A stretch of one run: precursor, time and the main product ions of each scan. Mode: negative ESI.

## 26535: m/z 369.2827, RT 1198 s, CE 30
- ++++ [> 60 %]: 369.283
- ++ [5–25 %]: 59.014, 66.027, 99.009, 310.203

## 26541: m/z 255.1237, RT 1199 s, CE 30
- ++++ [> 60 %]: 173.046, 255.125

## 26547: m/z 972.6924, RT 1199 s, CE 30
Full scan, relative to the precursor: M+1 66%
- ++++ [> 60 %]: 122.721, 192.898, 269.248, 502.957

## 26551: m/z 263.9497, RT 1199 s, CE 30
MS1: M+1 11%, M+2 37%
- ++++ [> 60 %]: 59.014, 66.411, 105.516, 107.894

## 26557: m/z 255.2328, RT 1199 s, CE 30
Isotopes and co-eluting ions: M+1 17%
- ++++ [> 60 %]: 255.233
- + [≤ 5 %]: 173.046

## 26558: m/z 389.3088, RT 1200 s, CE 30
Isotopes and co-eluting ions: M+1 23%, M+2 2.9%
- ++++ [> 60 %]: 59.014
- + [≤ 5 %]: 87.009, 100.934, 369.281

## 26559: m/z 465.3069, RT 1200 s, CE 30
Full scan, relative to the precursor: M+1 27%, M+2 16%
- ++++ [> 60 %]: 59.014
- +++ [25–60 %]: 405.289
- ++ [5–25 %]: 61.988, 138.951

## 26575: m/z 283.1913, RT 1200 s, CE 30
- ++++ [> 60 %]: 283.264
- + [≤ 5 %]: 283.187, 283.198, 283.347

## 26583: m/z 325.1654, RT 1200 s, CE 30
- ++++ [> 60 %]: 59.014, 106.038, 127.039, 253.294

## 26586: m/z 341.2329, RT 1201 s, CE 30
- ++++ [> 60 %]: 112.986
- +++ [25–60 %]: 68.996, 341.234
- ++ [5–25 %]: 55.937, 55.993, 155.031, 323.024

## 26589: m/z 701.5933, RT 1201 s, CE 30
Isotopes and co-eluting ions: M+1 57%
- ++++ [> 60 %]: 641.577
- ++ [5–25 %]: 95.568, 115.404, 217.346, 603.096

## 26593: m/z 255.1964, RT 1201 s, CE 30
- ++++ [> 60 %]: 255.199
- ++ [5–25 %]: 173.045

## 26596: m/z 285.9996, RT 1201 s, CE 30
- ++++ [> 60 %]: 59.014
- ++ [5–25 %]: 79.941, 201.979, 225.980

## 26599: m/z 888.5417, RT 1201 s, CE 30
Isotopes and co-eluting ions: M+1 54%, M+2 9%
- ++++ [> 60 %]: 298.619, 414.323

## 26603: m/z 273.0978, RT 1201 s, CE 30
- ++++ [> 60 %]: 59.014, 213.078, 273.100
- +++ [25–60 %]: 87.009, 127.040

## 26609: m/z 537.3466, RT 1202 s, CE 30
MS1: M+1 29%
- ++++ [> 60 %]: 59.014, 477.326
- +++ [25–60 %]: 61.988, 96.889

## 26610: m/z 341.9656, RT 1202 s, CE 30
- ++++ [> 60 %]: 112.986
- +++ [25–60 %]: 59.014
- ++ [5–25 %]: 50.111, 68.996, 81.154, 84.739, 86.303, 92.625, 102.718, 280.508

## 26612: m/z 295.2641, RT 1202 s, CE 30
- ++++ [> 60 %]: 295.265
- ++ [5–25 %]: 53.394

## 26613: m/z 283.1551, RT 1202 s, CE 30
- ++++ [> 60 %]: 283.264
- + [≤ 5 %]: 283.198

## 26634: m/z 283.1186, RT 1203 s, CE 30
- ++++ [> 60 %]: 283.264
- + [≤ 5 %]: 282.252, 283.199

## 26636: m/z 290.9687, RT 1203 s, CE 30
- ++++ [> 60 %]: 61.988
- ++ [5–25 %]: 59.014, 94.922, 118.907, 127.001, 141.004

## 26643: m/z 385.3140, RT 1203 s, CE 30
- ++++ [> 60 %]: 59.014, 369.283
- +++ [25–60 %]: 64.986, 71.001, 95.109, 99.122, 205.035, 233.078

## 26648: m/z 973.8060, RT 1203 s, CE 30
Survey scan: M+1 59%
- ++++ [> 60 %]: 103.146, 126.336, 214.997, 277.542, 806.747

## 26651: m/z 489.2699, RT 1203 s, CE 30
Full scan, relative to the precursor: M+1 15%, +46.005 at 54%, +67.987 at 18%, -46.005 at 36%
- ++++ [> 60 %]: 80.826, 82.588, 263.726, 412.912, 435.359

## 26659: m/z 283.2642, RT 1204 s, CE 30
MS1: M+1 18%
- ++++ [> 60 %]: 283.264
- + [≤ 5 %]: 283.199, 283.330, 283.346

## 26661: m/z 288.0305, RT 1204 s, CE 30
- ++++ [> 60 %]: 59.014
- ++ [5–25 %]: 185.962, 203.973, 227.973
- + [≤ 5 %]: 60.017, 228.981

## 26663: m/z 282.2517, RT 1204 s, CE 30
- ++++ [> 60 %]: 282.252
- ++ [5–25 %]: 58.069, 59.013, 112.952, 195.043

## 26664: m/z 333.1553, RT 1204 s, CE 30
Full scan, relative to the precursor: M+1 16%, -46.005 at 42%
- ++++ [> 60 %]: 59.014, 333.153
- +++ [25–60 %]: 61.989, 97.066, 113.060, 225.910, 312.784, 320.150

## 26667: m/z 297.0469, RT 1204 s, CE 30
- ++++ [> 60 %]: 297.047
- +++ [25–60 %]: 59.014, 121.030, 280.696, 281.019

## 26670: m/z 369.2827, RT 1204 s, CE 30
- ++++ [> 60 %]: 369.283
- ++ [5–25 %]: 59.014, 99.009, 117.106

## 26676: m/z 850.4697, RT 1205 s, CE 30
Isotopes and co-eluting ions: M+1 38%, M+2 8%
- ++++ [> 60 %]: 100.928, 256.888, 311.407, 355.615, 398.775

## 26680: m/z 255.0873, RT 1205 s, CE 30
- ++++ [> 60 %]: 173.045

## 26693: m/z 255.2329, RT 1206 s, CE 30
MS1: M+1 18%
- ++++ [> 60 %]: 255.233
- ++ [5–25 %]: 255.199
- + [≤ 5 %]: 255.162, 255.287, 255.303

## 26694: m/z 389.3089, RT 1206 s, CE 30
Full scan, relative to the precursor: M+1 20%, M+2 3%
- ++++ [> 60 %]: 59.014
- + [≤ 5 %]: 100.934, 158.976, 232.057

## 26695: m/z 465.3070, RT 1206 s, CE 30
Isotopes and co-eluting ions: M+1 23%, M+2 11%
- ++++ [> 60 %]: 59.014
- +++ [25–60 %]: 405.285
- ++ [5–25 %]: 88.885, 208.235

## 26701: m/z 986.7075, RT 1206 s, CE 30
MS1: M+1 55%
- ++++ [> 60 %]: 269.248, 471.238
- +++ [25–60 %]: 119.345

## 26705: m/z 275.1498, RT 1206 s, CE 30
- ++++ [> 60 %]: 275.152
- +++ [25–60 %]: 59.014, 84.894, 143.071, 262.731

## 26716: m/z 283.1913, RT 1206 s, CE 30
- ++++ [> 60 %]: 283.264
- + [≤ 5 %]: 283.198, 283.347

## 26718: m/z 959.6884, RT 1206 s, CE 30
- ++++ [> 60 %]: 159.604, 525.590, 624.490

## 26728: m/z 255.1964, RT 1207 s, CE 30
- ++++ [> 60 %]: 255.199
- ++ [5–25 %]: 173.045

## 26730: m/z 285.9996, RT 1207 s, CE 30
- ++++ [> 60 %]: 59.014
- ++ [5–25 %]: 134.098, 225.979

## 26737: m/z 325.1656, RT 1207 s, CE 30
- ++++ [> 60 %]: 325.238, 325.313
- +++ [25–60 %]: 324.969, 325.164

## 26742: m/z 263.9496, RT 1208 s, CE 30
- ++++ [> 60 %]: 53.918, 132.449, 198.764

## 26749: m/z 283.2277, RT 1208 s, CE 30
- ++++ [> 60 %]: 283.264
- + [≤ 5 %]: 283.347

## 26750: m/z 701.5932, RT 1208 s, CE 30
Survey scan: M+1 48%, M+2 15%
- ++++ [> 60 %]: 641.567
- +++ [25–60 %]: 642.563
- ++ [5–25 %]: 122.964, 212.065

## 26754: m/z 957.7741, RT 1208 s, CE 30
- ++++ [> 60 %]: 182.374, 643.433

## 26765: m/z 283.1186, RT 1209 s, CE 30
- ++++ [> 60 %]: 283.264
- + [≤ 5 %]: 282.252, 283.347

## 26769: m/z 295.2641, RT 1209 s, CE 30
- ++++ [> 60 %]: 295.266
- ++ [5–25 %]: 67.917, 76.108, 102.142, 119.997

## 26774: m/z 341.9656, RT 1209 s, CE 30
- ++++ [> 60 %]: 112.985
- ++ [5–25 %]: 52.960, 59.014, 68.996, 182.821, 323.223

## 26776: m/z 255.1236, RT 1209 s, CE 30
- ++++ [> 60 %]: 173.045

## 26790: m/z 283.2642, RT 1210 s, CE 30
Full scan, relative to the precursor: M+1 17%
- ++++ [> 60 %]: 283.264
- + [≤ 5 %]: 283.199, 283.330, 283.346

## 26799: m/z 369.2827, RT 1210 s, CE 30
- ++++ [> 60 %]: 369.285
- ++ [5–25 %]: 59.014, 99.009, 203.034, 205.928

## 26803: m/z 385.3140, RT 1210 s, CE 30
- ++++ [> 60 %]: 59.014, 369.283, 385.308
- +++ [25–60 %]: 222.947, 305.291

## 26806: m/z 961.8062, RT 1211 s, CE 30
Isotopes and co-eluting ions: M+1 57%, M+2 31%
- ++++ [> 60 %]: 169.333, 202.362, 252.729, 379.219, 569.213

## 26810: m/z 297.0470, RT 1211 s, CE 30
- ++++ [> 60 %]: 297.049
- +++ [25–60 %]: 121.029, 291.902
- ++ [5–25 %]: 52.002, 74.041, 120.882, 128.978, 161.944

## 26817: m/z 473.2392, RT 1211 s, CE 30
- ++++ [> 60 %]: 59.014
- +++ [25–60 %]: 74.074, 167.153, 185.806, 198.086, 277.881

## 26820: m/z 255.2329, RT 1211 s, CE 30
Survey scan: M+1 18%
- ++++ [> 60 %]: 255.233
- ++ [5–25 %]: 255.199
- + [≤ 5 %]: 255.162, 255.288, 255.303

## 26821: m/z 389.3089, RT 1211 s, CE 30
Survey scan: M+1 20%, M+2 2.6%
- ++++ [> 60 %]: 59.014
- + [≤ 5 %]: 61.988, 100.934, 369.281

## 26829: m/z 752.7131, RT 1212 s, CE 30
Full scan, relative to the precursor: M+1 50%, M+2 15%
- ++++ [> 60 %]: 692.691
- +++ [25–60 %]: 87.965, 144.101, 371.938, 752.723

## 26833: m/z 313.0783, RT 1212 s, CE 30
- ++++ [> 60 %]: 91.022
- +++ [25–60 %]: 92.022
- ++ [5–25 %]: 56.035, 72.967

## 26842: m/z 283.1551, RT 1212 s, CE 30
- ++++ [> 60 %]: 283.264
- + [≤ 5 %]: 283.198, 283.346

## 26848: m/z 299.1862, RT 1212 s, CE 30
- ++++ [> 60 %]: 59.014, 217.004
- ++ [5–25 %]: 139.868, 247.038

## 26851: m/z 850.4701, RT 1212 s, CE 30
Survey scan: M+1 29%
- ++++ [> 60 %]: 96.434, 97.525, 120.006, 126.504, 131.772, 156.049, 166.190

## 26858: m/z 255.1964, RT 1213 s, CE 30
- ++++ [> 60 %]: 255.233
- + [≤ 5 %]: 255.163, 255.201, 255.302

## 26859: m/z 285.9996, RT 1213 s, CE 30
- ++++ [> 60 %]: 59.014
- ++ [5–25 %]: 81.114

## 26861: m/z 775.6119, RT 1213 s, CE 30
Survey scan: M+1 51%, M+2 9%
- ++++ [> 60 %]: 715.592
- ++ [5–25 %]: 487.296, 716.593

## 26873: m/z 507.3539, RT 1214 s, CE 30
- ++++ [> 60 %]: 59.014
- ++ [5–25 %]: 54.054, 469.905

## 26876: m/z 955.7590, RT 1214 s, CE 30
- ++++ [> 60 %]: 241.217
- +++ [25–60 %]: 242.220
- ++ [5–25 %]: 144.138, 345.091, 604.154, 838.654

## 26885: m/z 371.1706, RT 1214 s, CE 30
- ++++ [> 60 %]: 59.014
- +++ [25–60 %]: 81.235, 100.510, 106.097, 106.885, 113.349, 124.298

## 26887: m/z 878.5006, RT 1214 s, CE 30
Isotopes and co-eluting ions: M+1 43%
- ++++ [> 60 %]: 109.367, 111.412, 163.123, 209.730, 247.375, 262.460, 669.621

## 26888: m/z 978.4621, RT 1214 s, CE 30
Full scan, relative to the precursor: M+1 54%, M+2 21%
- ++++ [> 60 %]: 158.975
- ++ [5–25 %]: 101.934
- + [≤ 5 %]: 283.270, 334.990

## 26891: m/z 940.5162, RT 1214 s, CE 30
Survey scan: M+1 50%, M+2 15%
- ++++ [> 60 %]: 121.029
- + [≤ 5 %]: 122.033, 389.726

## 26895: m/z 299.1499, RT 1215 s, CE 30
- ++++ [> 60 %]: 59.014, 217.003, 299.152
- +++ [25–60 %]: 87.009, 123.127, 125.155, 285.136

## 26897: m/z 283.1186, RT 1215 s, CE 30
- ++++ [> 60 %]: 283.264
- + [≤ 5 %]: 282.251, 283.199

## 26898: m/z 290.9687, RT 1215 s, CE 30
- ++++ [> 60 %]: 61.988
- ++ [5–25 %]: 59.014, 149.088, 228.941

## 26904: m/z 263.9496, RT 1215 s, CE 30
- ++++ [> 60 %]: 50.893, 58.682, 60.107, 62.106, 64.922, 89.031

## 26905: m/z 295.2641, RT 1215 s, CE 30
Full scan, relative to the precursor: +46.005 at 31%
- ++++ [> 60 %]: 295.265
- ++ [5–25 %]: 90.592, 93.630, 120.744, 156.664, 206.989

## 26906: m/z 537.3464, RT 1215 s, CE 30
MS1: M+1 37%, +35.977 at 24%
- ++++ [> 60 %]: 59.014
- +++ [25–60 %]: 150.230, 253.184, 477.325

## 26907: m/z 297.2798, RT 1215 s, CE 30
- ++++ [> 60 %]: 297.281
- +++ [25–60 %]: 121.030
- ++ [5–25 %]: 145.827

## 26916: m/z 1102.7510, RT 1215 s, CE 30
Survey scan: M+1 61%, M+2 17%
- ++++ [> 60 %]: 283.264
- ++ [5–25 %]: 284.268
- + [≤ 5 %]: 185.193, 283.223, 283.231, 334.050

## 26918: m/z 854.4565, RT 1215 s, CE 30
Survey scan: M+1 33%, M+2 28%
- ++++ [> 60 %]: 122.965, 193.174, 344.705, 465.251

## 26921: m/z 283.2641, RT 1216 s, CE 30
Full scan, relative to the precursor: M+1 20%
- ++++ [> 60 %]: 283.264
- + [≤ 5 %]: 283.199, 283.330, 283.346

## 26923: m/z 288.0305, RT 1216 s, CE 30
- ++++ [> 60 %]: 59.014
- ++ [5–25 %]: 185.962, 203.973, 227.973
- + [≤ 5 %]: 228.981

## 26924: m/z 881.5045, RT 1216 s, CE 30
- ++++ [> 60 %]: 152.994, 187.083, 217.119, 241.218, 281.248, 304.077, 595.972

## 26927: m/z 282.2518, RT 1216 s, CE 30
- ++++ [> 60 %]: 282.252
- ++ [5–25 %]: 58.252, 120.888, 233.567

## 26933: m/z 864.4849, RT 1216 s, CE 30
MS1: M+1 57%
- ++++ [> 60 %]: 118.078, 140.561, 222.892, 272.752

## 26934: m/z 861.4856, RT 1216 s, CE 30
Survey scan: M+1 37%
- ++++ [> 60 %]: 395.307, 398.147, 565.934, 567.616, 825.245

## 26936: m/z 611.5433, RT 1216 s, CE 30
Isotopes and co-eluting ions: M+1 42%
- ++++ [> 60 %]: 160.561, 164.779, 232.418, 401.431

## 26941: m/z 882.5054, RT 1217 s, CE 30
- ++++ [> 60 %]: 104.392, 140.486, 147.034, 267.235, 273.892

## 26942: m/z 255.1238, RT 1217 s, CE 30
- ++++ [> 60 %]: 255.233
- ++ [5–25 %]: 255.199
- + [≤ 5 %]: 255.091, 255.163

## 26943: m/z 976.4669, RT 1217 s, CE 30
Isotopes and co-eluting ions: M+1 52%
- ++++ [> 60 %]: 104.122, 156.981, 267.998, 413.894

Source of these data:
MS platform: Thermo Orbitrap ID-X Tribrid
Study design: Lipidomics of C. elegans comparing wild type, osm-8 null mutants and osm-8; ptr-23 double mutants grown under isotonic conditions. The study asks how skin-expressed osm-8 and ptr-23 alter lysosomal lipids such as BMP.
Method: negative mode lipidomics, C18
Run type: pooled QC
Sample: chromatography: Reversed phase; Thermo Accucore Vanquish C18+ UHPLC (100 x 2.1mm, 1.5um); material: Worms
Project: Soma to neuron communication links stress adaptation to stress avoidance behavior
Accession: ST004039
